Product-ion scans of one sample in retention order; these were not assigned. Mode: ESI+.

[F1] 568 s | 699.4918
Product m/z, relative abundance
117.0912, 1.00
108.0850, 0.70
680.5947, 0.70
184.0748, 0.66
175.1308, 0.63
696.5934, 0.60
233.1740, 0.54
311.2933, 0.51
697.5924, 0.50
678.5809, 0.44
115.0775, 0.42
505.3371, 0.38
601.5141, 0.36
197.1410, 0.36

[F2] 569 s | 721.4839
Product m/z, relative abundance
721.4846, 1.00
184.0759, 0.09
577.5145, 0.05
117.0910, 0.05
447.2953, 0.05
433.2751, 0.05
665.4427, 0.04
175.1339, 0.03
115.0747, 0.03
99.0813, 0.03
607.4103, 0.03
563.3583, 0.02
505.3188, 0.02

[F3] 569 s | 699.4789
Product m/z, relative abundance
699.4726, 1.00
447.3026, 0.05
680.6017, 0.04
175.1317, 0.04
115.0782, 0.04
389.2511, 0.04
679.4532, 0.04
696.5856, 0.04
602.5173, 0.03
117.0917, 0.03
331.2080, 0.03
601.5154, 0.03
186.1260, 0.03
621.4138, 0.03
505.3337, 0.03

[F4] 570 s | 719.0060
Product m/z, relative abundance
306.2807, 1.00
577.5161, 0.44
184.0709, 0.31
307.2824, 0.24
575.4943, 0.18
87.0491, 0.16
117.0923, 0.15
506.3333, 0.13
115.0761, 0.13
291.2228, 0.12
447.2885, 0.11
578.5200, 0.11

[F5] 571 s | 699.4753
Product m/z, relative abundance
699.4727, 1.00
447.2914, 0.04
621.4134, 0.03
505.3301, 0.03
563.3681, 0.03
389.2498, 0.03
175.1352, 0.02
186.1234, 0.02
117.0892, 0.02
448.2869, 0.01
233.1804, 0.01
680.5898, 0.01
331.2120, 0.01
285.2396, 0.01
157.1217, 0.01
313.1969, 0.01
140.1046, 0.01
601.5271, 0.01
619.3991, 0.01
244.1688, 0.01

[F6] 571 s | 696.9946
Product m/z, relative abundance
505.3344, 1.00
117.0905, 0.82
563.3753, 0.79
621.4172, 0.55
175.1352, 0.54
389.2488, 0.52
447.2971, 0.44
313.1978, 0.36
186.1273, 0.34
331.2127, 0.29
448.2998, 0.29
157.1123, 0.27
679.4614, 0.26
371.2451, 0.25
622.4166, 0.22
255.2162, 0.20
133.0852, 0.19
561.3510, 0.19
101.0970, 0.19
99.0808, 0.19
184.0727, 0.18

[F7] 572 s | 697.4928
Product m/z, relative abundance
447.2924, 1.00
505.3301, 0.96
389.2501, 0.82
117.0895, 0.60
563.3745, 0.56
621.4124, 0.50
679.4593, 0.50
233.1760, 0.37
331.2054, 0.32
157.1002, 0.30
680.5858, 0.26
175.1316, 0.24
678.5762, 0.22
601.5186, 0.21
313.1866, 0.20
622.4288, 0.19
115.0713, 0.19
506.3315, 0.19

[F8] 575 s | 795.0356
Product m/z, relative abundance
795.0326, 1.00
184.0751, 0.09
679.4669, 0.05
793.5302, 0.05
637.4111, 0.05
133.0859, 0.04
621.4132, 0.04
447.2980, 0.04
117.0903, 0.03
521.3173, 0.03

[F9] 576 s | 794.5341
Product m/z, relative abundance
794.5302, 1.00
184.0730, 0.13
191.1287, 0.04
117.0879, 0.04
186.1227, 0.04

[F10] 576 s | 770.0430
Product m/z, relative abundance
184.0729, 1.00
361.2195, 0.41
651.4354, 0.39
419.2556, 0.35
563.3713, 0.32
115.0762, 0.31
767.5164, 0.30
505.3318, 0.30
117.0910, 0.29
679.4514, 0.27
447.2895, 0.24

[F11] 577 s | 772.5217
Product m/z, relative abundance
772.5170, 1.00
184.0735, 0.16
99.0812, 0.04
419.2584, 0.04
117.0924, 0.04
709.4683, 0.04
175.1362, 0.03
563.3793, 0.03
115.0748, 0.03
651.4270, 0.03
505.3317, 0.03
185.0777, 0.02
593.3730, 0.02
506.3445, 0.02
477.3064, 0.02
534.3327, 0.02
549.3504, 0.02
621.4278, 0.02
195.0016, 0.02

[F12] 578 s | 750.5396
Product m/z, relative abundance
694.5687, 1.00
255.2097, 0.56
433.2816, 0.51
117.0895, 0.39
747.4763, 0.34
747.8452, 0.33
607.3989, 0.30
115.0758, 0.27
665.4318, 0.25
447.2906, 0.25
693.4370, 0.25
647.5389, 0.23

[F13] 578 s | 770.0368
Product m/z, relative abundance
184.0735, 1.00
117.0923, 0.61
709.4713, 0.40

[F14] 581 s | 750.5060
Product m/z, relative abundance
750.5055, 1.00
694.5737, 0.09
433.2726, 0.04
549.3566, 0.04
621.4135, 0.03
389.2468, 0.03
607.4093, 0.03
150.0982, 0.03
157.1047, 0.03
491.3205, 0.02
447.2952, 0.02
505.3358, 0.02
747.8195, 0.02
184.0747, 0.02
577.5123, 0.02
747.4738, 0.02
117.0919, 0.02
255.2052, 0.02
563.3666, 0.02
665.4360, 0.02
679.4560, 0.02
723.4832, 0.02

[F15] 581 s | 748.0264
Product m/z, relative abundance
184.0729, 1.00
117.0904, 0.87
433.2710, 0.81
604.5309, 0.70
744.8497, 0.61
447.2852, 0.55
549.3568, 0.50
175.1328, 0.50
331.2089, 0.47
505.3350, 0.47
375.2392, 0.46
389.2506, 0.45
605.5414, 0.43
679.4659, 0.42
607.4004, 0.42
337.0962, 0.40

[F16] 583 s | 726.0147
Product m/z, relative abundance
447.2906, 1.00
117.0897, 0.78
505.3294, 0.68
175.1332, 0.66
233.1742, 0.45
563.3745, 0.45
679.4540, 0.41
621.4171, 0.36
389.2481, 0.35
108.0870, 0.29
157.1208, 0.26
331.2135, 0.21
448.2985, 0.21
157.1041, 0.21
622.4134, 0.20
561.3481, 0.20
506.3379, 0.20
186.1267, 0.19
723.4951, 0.18
313.2679, 0.18
313.2009, 0.18
390.2492, 0.18

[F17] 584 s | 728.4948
Product m/z, relative abundance
728.4915, 1.00
447.2912, 0.05
505.3315, 0.04
563.3719, 0.04
389.2487, 0.04
621.4150, 0.03
157.1025, 0.03
117.0907, 0.03
233.1727, 0.03
175.1314, 0.03
184.0709, 0.02
186.1254, 0.02
313.1956, 0.02
331.2075, 0.02
679.4619, 0.02
115.0734, 0.01
99.0771, 0.01
371.2349, 0.01
448.2863, 0.01
564.3781, 0.01
506.3365, 0.01
503.3065, 0.01

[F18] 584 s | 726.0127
Product m/z, relative abundance
175.1319, 1.00
389.2498, 0.94
447.2930, 0.92
563.3705, 0.81
117.0901, 0.76
505.3335, 0.75
621.4130, 0.72
233.1726, 0.66
157.1171, 0.44
186.1249, 0.43
506.3298, 0.40
679.4428, 0.39
331.2083, 0.39
99.0809, 0.36
313.1968, 0.33
448.2839, 0.27
133.0845, 0.25
564.3831, 0.24
622.4181, 0.23
722.4640, 0.22
680.4467, 0.21
603.3995, 0.20

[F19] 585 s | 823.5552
Product m/z, relative abundance
823.5483, 1.00
117.0930, 0.05
175.1325, 0.03
579.3658, 0.03
447.2882, 0.03
563.3704, 0.03
405.2431, 0.03
389.2536, 0.03
186.1204, 0.03
521.3250, 0.03
505.3330, 0.02
115.0759, 0.02
621.4109, 0.02
463.2903, 0.02
99.0812, 0.02
184.0708, 0.02
133.0829, 0.02
821.0505, 0.02

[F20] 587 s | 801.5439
Product m/z, relative abundance
801.5370, 1.00
184.0737, 0.14
175.1316, 0.05
651.4251, 0.03
477.3036, 0.03
117.0905, 0.02
593.3831, 0.02
361.2245, 0.02
447.2897, 0.02
621.4085, 0.02
563.3741, 0.02
419.2592, 0.02
767.5012, 0.02
505.3358, 0.02
564.3850, 0.02
709.4650, 0.02
535.3325, 0.02
622.4146, 0.02
331.2115, 0.02
147.1021, 0.02
99.0783, 0.02
796.5012, 0.02

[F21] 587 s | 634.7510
Product m/z, relative abundance
634.7456, 1.00
632.4056, 0.10
133.0861, 0.09
389.2476, 0.08
465.2655, 0.08
118.0957, 0.07
313.1935, 0.06

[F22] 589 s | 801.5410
Product m/z, relative abundance
801.5366, 1.00
184.0723, 0.12
505.3316, 0.04
447.2896, 0.03
709.4561, 0.03
117.0914, 0.02
767.5029, 0.02
157.1233, 0.02
433.2724, 0.02
799.4876, 0.02
535.3376, 0.02
389.2548, 0.02
172.1064, 0.02
175.1324, 0.02
371.2301, 0.02
563.3493, 0.02
607.3779, 0.02
477.3121, 0.02
621.4059, 0.02
723.4896, 0.02
491.3133, 0.02
679.4461, 0.02

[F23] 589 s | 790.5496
Product m/z, relative abundance
184.0725, 1.00
788.0167, 0.16
787.5122, 0.15
175.1338, 0.10
477.3046, 0.09
447.2869, 0.08
185.0742, 0.07
115.0746, 0.07
563.3762, 0.07
651.4305, 0.06
505.3360, 0.06
117.0876, 0.06
99.0794, 0.05
788.4937, 0.05
157.1241, 0.05
389.2507, 0.05
419.2621, 0.05
788.6207, 0.04
361.2204, 0.04
593.3887, 0.04
605.5354, 0.04

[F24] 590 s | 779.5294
Product m/z, relative abundance
779.5234, 1.00
184.0731, 0.34
175.1322, 0.05
117.0893, 0.04
776.4922, 0.04
447.2871, 0.03
549.3510, 0.03
776.8365, 0.03
607.4051, 0.03
563.3759, 0.02
679.4596, 0.02
777.5635, 0.02
665.4454, 0.02
313.1980, 0.02
505.3371, 0.02
491.3080, 0.02
433.2723, 0.02
723.4792, 0.02
99.0761, 0.02
776.1774, 0.02

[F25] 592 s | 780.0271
Product m/z, relative abundance
780.0251, 1.00
184.0724, 0.38
776.8321, 0.08
776.5008, 0.07
117.0911, 0.05
505.3327, 0.04
389.2441, 0.04
549.3592, 0.04
776.1729, 0.03
665.4357, 0.03
491.3102, 0.03
447.2923, 0.03
723.4869, 0.03
550.3482, 0.02
233.1724, 0.02
607.4022, 0.02
777.1663, 0.02
375.2287, 0.02
99.0818, 0.02
433.2807, 0.02
564.3770, 0.02
563.3580, 0.02

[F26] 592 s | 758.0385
Product m/z, relative abundance
184.0730, 1.00
696.5823, 0.22
697.5932, 0.11
255.2108, 0.10
447.2919, 0.09
505.3251, 0.08
621.4095, 0.08
233.1760, 0.08
389.2529, 0.07
755.5986, 0.07
679.4488, 0.07
563.3723, 0.07
108.0856, 0.06
117.0899, 0.06
115.0723, 0.06
694.5653, 0.06
622.4163, 0.06
755.4498, 0.05
737.5062, 0.05
99.0822, 0.05
649.5472, 0.04
679.5839, 0.04

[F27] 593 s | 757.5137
Product m/z, relative abundance
757.5104, 1.00
184.0728, 0.28
117.0907, 0.07
175.1334, 0.06
696.5895, 0.06
505.3310, 0.05
389.2510, 0.04
447.2898, 0.04
563.3737, 0.03
694.5743, 0.03
115.0761, 0.03
679.4598, 0.03
697.5876, 0.03
186.1243, 0.03
255.2056, 0.03
737.4946, 0.02
185.0760, 0.02
678.5778, 0.02
108.0854, 0.02
754.5858, 0.02
390.2534, 0.02
755.5856, 0.02

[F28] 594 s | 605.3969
Product m/z, relative abundance
605.3946, 1.00
505.3330, 0.07
380.2403, 0.06
447.2903, 0.06
117.0899, 0.05
563.3708, 0.04
603.4061, 0.04
389.2434, 0.04
141.1674, 0.04
319.1704, 0.04

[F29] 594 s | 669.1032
Product m/z, relative abundance
669.1007, 1.00
622.0224, 0.13
667.3992, 0.06
177.1145, 0.06
449.2680, 0.05
371.2296, 0.05
479.2697, 0.04
419.2588, 0.04

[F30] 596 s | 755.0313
Product m/z, relative abundance
184.0727, 1.00
447.2874, 0.57
389.2499, 0.52
621.4087, 0.50
563.3692, 0.48
505.3308, 0.43
117.0904, 0.40
696.5851, 0.31
697.5887, 0.30
679.4546, 0.28
175.1317, 0.28
331.2098, 0.26
622.4133, 0.25
186.1228, 0.25
752.4711, 0.21
215.1418, 0.19
390.2555, 0.18
506.3392, 0.18
564.3702, 0.18
694.5628, 0.17
157.1225, 0.16
752.1404, 0.16

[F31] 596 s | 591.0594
Product m/z, relative abundance
591.0524, 1.00
157.1035, 0.06
138.0532, 0.05
468.2997, 0.05
588.5416, 0.05
588.3743, 0.05
589.4255, 0.05

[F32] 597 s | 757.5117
Product m/z, relative abundance
757.5093, 1.00
184.0729, 0.12
447.2905, 0.05
505.3309, 0.04
621.4116, 0.03
117.0914, 0.03
389.2482, 0.03
696.5858, 0.03
737.4919, 0.03
563.3713, 0.03
679.4540, 0.02
175.1329, 0.02
331.2082, 0.02
186.1232, 0.02
255.2080, 0.02
622.4247, 0.01
157.1039, 0.01
313.1966, 0.01
233.1724, 0.01
697.5916, 0.01
680.4586, 0.01
115.0758, 0.01

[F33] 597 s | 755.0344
Product m/z, relative abundance
563.3708, 1.00
184.0720, 0.98
696.5837, 0.85
505.3289, 0.85
447.2905, 0.84
389.2493, 0.84
679.4534, 0.75
117.0895, 0.75
621.4086, 0.71
175.1330, 0.68
737.4858, 0.56
506.3370, 0.47
157.1040, 0.46
233.1709, 0.44
564.3727, 0.39
738.5048, 0.37
622.4167, 0.35
752.8120, 0.34
157.1222, 0.33
680.4547, 0.33
695.5690, 0.32
694.5710, 0.32

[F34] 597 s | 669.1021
Product m/z, relative abundance
669.0987, 1.00
622.0258, 0.18
117.0875, 0.09
175.1326, 0.05
667.4083, 0.04
389.2500, 0.04
447.2929, 0.04

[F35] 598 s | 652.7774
Product m/z, relative abundance
337.1047, 1.00
649.7520, 0.60
117.0910, 0.58
419.2591, 0.55
505.3179, 0.41
373.2393, 0.39
650.4189, 0.39
463.2837, 0.38
476.2821, 0.37
349.1856, 0.35
649.4451, 0.35
115.0760, 0.35
133.0862, 0.34
621.4050, 0.32
433.2702, 0.31

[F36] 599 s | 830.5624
Product m/z, relative abundance
830.5577, 1.00
117.0923, 0.04
535.3388, 0.04
184.0728, 0.04
621.4080, 0.04
389.2477, 0.03
477.3023, 0.03
829.0352, 0.03
447.2892, 0.03
172.1088, 0.03
115.0759, 0.03
593.3831, 0.03
99.0809, 0.03
651.4219, 0.02
709.4730, 0.02
157.1199, 0.02
108.0855, 0.02
505.3257, 0.02
233.1756, 0.02
737.4865, 0.02
563.3677, 0.02
291.2165, 0.02

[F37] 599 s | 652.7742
Product m/z, relative abundance
337.1034, 1.00
563.3724, 0.55
117.0897, 0.47
650.0891, 0.44
389.2451, 0.43
649.4301, 0.41
650.4129, 0.33
447.2739, 0.32
409.2394, 0.31
567.3196, 0.31
621.4080, 0.31
99.0819, 0.31
592.3805, 0.30

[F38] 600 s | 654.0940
Product m/z, relative abundance
654.0886, 1.00
337.1056, 0.09
505.3333, 0.06
389.2429, 0.06
133.0847, 0.06
447.2750, 0.06
313.1988, 0.06
117.0900, 0.06
115.0763, 0.05
639.3927, 0.05
175.1323, 0.04
621.4124, 0.04
563.3646, 0.04

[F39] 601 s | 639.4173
Product m/z, relative abundance
639.4161, 1.00
117.0905, 0.06
133.0858, 0.05
447.2953, 0.04
563.3717, 0.04
177.1107, 0.03
505.3165, 0.03
621.4153, 0.03
375.2244, 0.03
305.1490, 0.03
175.1323, 0.03
523.3132, 0.03
448.2935, 0.03
371.2364, 0.03

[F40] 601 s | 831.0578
Product m/z, relative abundance
831.0579, 1.00
184.0695, 0.04
829.0173, 0.03
117.0893, 0.03
477.2984, 0.03
709.4712, 0.03
361.2200, 0.02
829.5388, 0.02
651.4170, 0.02
447.2879, 0.02
563.3766, 0.02
593.3813, 0.02
144.0774, 0.02
607.3984, 0.02
621.4175, 0.02
215.1385, 0.02
535.3348, 0.02
419.2542, 0.02
767.5021, 0.02
737.5035, 0.01
491.3168, 0.01
99.0788, 0.01

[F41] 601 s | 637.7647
Product m/z, relative abundance
635.9031, 1.00
175.1318, 0.87
144.0799, 0.78
563.3752, 0.78
635.4108, 0.76
621.4202, 0.67
634.7412, 0.65
505.3308, 0.65
133.0869, 0.63
117.0896, 0.62
634.4333, 0.57
635.6608, 0.57
447.2819, 0.56
483.2911, 0.54
636.1579, 0.54
99.0794, 0.53
89.0602, 0.51
351.2277, 0.51
396.2426, 0.50
635.0793, 0.50
635.3427, 0.49

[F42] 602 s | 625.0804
Product m/z, relative abundance
622.0220, 1.00
623.0250, 0.18
540.0002, 0.11
477.9841, 0.05
625.0732, 0.04
558.0122, 0.04
393.9664, 0.02

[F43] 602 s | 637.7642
Product m/z, relative abundance
505.3380, 1.00
305.1530, 0.88
635.4072, 0.84
563.3759, 0.73
454.2871, 0.63
634.4382, 0.62
447.2900, 0.61
389.2443, 0.58
483.7743, 0.58
117.0893, 0.57
635.6638, 0.56
635.9030, 0.55
634.7262, 0.52
396.2375, 0.48
537.3137, 0.46
635.0903, 0.46

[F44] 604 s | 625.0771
Product m/z, relative abundance
622.0219, 1.00
623.0251, 0.17
539.9997, 0.11
477.9862, 0.04
558.0101, 0.04
625.0746, 0.04
393.9668, 0.02
475.9899, 0.02

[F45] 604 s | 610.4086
Product m/z, relative abundance
389.2548, 1.00
115.0743, 0.93
447.2840, 0.78
607.4026, 0.70
117.0911, 0.63
563.3685, 0.62
99.0801, 0.61
505.3211, 0.50
133.0853, 0.49
549.3377, 0.44
177.1166, 0.44
108.0844, 0.42
506.3282, 0.40
203.0550, 0.38

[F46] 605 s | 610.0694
Product m/z, relative abundance
610.0644, 1.00
117.0884, 0.08
389.2452, 0.06
551.3385, 0.06
505.3281, 0.06
175.1316, 0.06
563.3756, 0.05
447.2853, 0.05
115.0743, 0.04
493.2912, 0.04
157.1182, 0.03
449.2661, 0.03
99.0813, 0.03
435.2535, 0.03
507.3071, 0.03
391.2270, 0.03
118.0932, 0.03
108.0811, 0.03
184.8898, 0.03
410.2542, 0.03
586.3821, 0.03
133.0845, 0.03

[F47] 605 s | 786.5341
Product m/z, relative abundance
786.5292, 1.00
184.0712, 0.35
447.2914, 0.05
505.3306, 0.05
117.0910, 0.04
621.4086, 0.04
563.3750, 0.04
389.2455, 0.03
186.1231, 0.03
679.4547, 0.03
157.1029, 0.03
175.1321, 0.03
157.1217, 0.02
737.4890, 0.02
680.4541, 0.02
115.0751, 0.02
784.5748, 0.02
185.0742, 0.02
215.1419, 0.02
99.0803, 0.02
448.2961, 0.01
108.0821, 0.01

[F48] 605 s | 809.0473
Product m/z, relative abundance
809.0446, 1.00
184.0742, 0.08
563.3756, 0.03
549.3587, 0.03
447.2873, 0.03
723.4734, 0.02
433.2818, 0.02
807.5314, 0.02
607.3970, 0.02
215.1442, 0.02
505.3235, 0.02
389.2425, 0.02
679.4474, 0.02
621.4104, 0.02
806.5015, 0.02
738.5074, 0.02
737.4941, 0.02
175.1332, 0.02
235.1556, 0.02
186.1266, 0.02
795.5225, 0.02
375.2367, 0.01

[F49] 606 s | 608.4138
Product m/z, relative abundance
505.3285, 1.00
447.2885, 0.87
389.2473, 0.74
108.0840, 0.71
133.0851, 0.62
177.1089, 0.57
233.1745, 0.57
563.3740, 0.56
435.2539, 0.55
388.2396, 0.54
606.3727, 0.46
503.3051, 0.44
381.2269, 0.44
157.1229, 0.43
460.2923, 0.41

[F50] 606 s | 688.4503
Product m/z, relative abundance
688.4488, 1.00
133.0857, 0.08
117.0922, 0.06
175.1340, 0.05
477.3008, 0.05
679.4601, 0.04
115.0716, 0.04
166.0890, 0.04
419.2618, 0.04
681.4291, 0.03
433.2750, 0.03

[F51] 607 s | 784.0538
Product m/z, relative abundance
184.0726, 1.00
781.1693, 0.47
781.5051, 0.42
780.8345, 0.41
505.3294, 0.34
447.2878, 0.32
563.3643, 0.29
621.4138, 0.26
117.0904, 0.23
389.2469, 0.21
175.1313, 0.21
679.4443, 0.21
157.1016, 0.16
186.1225, 0.14
781.8379, 0.14
564.3809, 0.14
680.4562, 0.13
157.1222, 0.13
737.4856, 0.11
233.1695, 0.11
331.2018, 0.10
115.0750, 0.10

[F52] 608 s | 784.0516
Product m/z, relative abundance
184.0718, 1.00
505.3290, 0.42
781.1692, 0.38
780.8329, 0.38
117.0898, 0.34
781.5065, 0.30
447.2869, 0.27
621.4114, 0.25
389.2487, 0.25
563.3696, 0.25
679.4479, 0.20
186.1252, 0.19
175.1322, 0.17
737.4917, 0.16
233.1733, 0.16
781.8410, 0.15
738.4971, 0.11
157.1013, 0.11
157.1172, 0.10
390.2502, 0.09
782.1699, 0.08
185.0750, 0.08

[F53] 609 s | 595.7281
Product m/z, relative abundance
595.7239, 1.00
117.0879, 0.05
447.3022, 0.05
505.3291, 0.03
157.1191, 0.03
419.2563, 0.03
389.2406, 0.03
463.2846, 0.03
504.3189, 0.03
175.1336, 0.03
593.3311, 0.02
561.3531, 0.02

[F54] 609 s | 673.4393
Product m/z, relative abundance
673.4370, 1.00
117.0909, 0.07
389.2514, 0.05
108.0878, 0.05
175.1325, 0.04
313.1963, 0.04
115.0742, 0.04
447.2723, 0.04
89.0573, 0.03
563.3600, 0.03
505.3209, 0.03
509.2859, 0.03
576.5064, 0.03
87.0451, 0.03
371.2442, 0.03
133.0836, 0.03
575.5021, 0.03
621.4109, 0.03
375.2255, 0.03
388.2361, 0.03
476.2963, 0.03
446.2956, 0.03

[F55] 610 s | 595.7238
Product m/z, relative abundance
595.7239, 1.00
505.3312, 0.08
389.2476, 0.07
563.3666, 0.07
447.2847, 0.04
579.3633, 0.04
438.2778, 0.04
405.2378, 0.04
593.3367, 0.03
504.3180, 0.03
283.0899, 0.03

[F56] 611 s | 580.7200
Product m/z, relative abundance
580.7137, 1.00
563.3721, 0.10
447.2874, 0.08
117.0915, 0.06
419.2578, 0.06
115.0754, 0.06
409.2617, 0.05

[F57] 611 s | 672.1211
Product m/z, relative abundance
669.4330, 1.00
186.1221, 0.80
575.4893, 0.70
117.0888, 0.67
669.9252, 0.63
563.3732, 0.62
669.0994, 0.56
447.2737, 0.50
175.1296, 0.49
363.2001, 0.48
177.1055, 0.45
133.0862, 0.44
505.3093, 0.43
506.3392, 0.43
523.3067, 0.43
669.7534, 0.42
389.2392, 0.40
349.1922, 0.39
668.9246, 0.39
215.1597, 0.38

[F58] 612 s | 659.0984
Product m/z, relative abundance
659.0944, 1.00
653.3973, 0.04
177.1134, 0.04
117.0923, 0.04
563.3661, 0.03
115.0740, 0.03
447.2761, 0.03
133.0826, 0.03
621.4061, 0.03
396.7484, 0.03
421.2387, 0.02
407.2247, 0.02
371.2354, 0.02
479.2850, 0.02
454.7804, 0.02
505.3268, 0.02
367.2134, 0.02
402.2516, 0.02
327.2073, 0.02
395.2365, 0.02
144.0773, 0.02
389.2523, 0.02

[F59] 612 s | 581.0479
Product m/z, relative abundance
581.0486, 1.00
535.3507, 0.07
579.3400, 0.06
389.2472, 0.05
561.3519, 0.04

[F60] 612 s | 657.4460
Product m/z, relative abundance
133.0856, 1.00
447.2924, 0.96
117.0914, 0.91
621.4129, 0.78
305.1551, 0.54
389.2511, 0.53
653.3981, 0.51
175.1324, 0.49
563.3713, 0.48
409.2622, 0.47
537.3109, 0.45
654.4265, 0.41
361.2113, 0.37
363.1896, 0.37
654.1064, 0.35
99.0784, 0.35
595.3579, 0.34
177.1174, 0.33

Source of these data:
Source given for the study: food metagenome
MS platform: maXis
Study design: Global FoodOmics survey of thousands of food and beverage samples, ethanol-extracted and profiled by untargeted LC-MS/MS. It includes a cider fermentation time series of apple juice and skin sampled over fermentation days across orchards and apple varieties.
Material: food
Extract: ethanol-water
Method: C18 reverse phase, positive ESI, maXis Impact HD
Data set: GFOP - Food - Plate1-26;28
Accession: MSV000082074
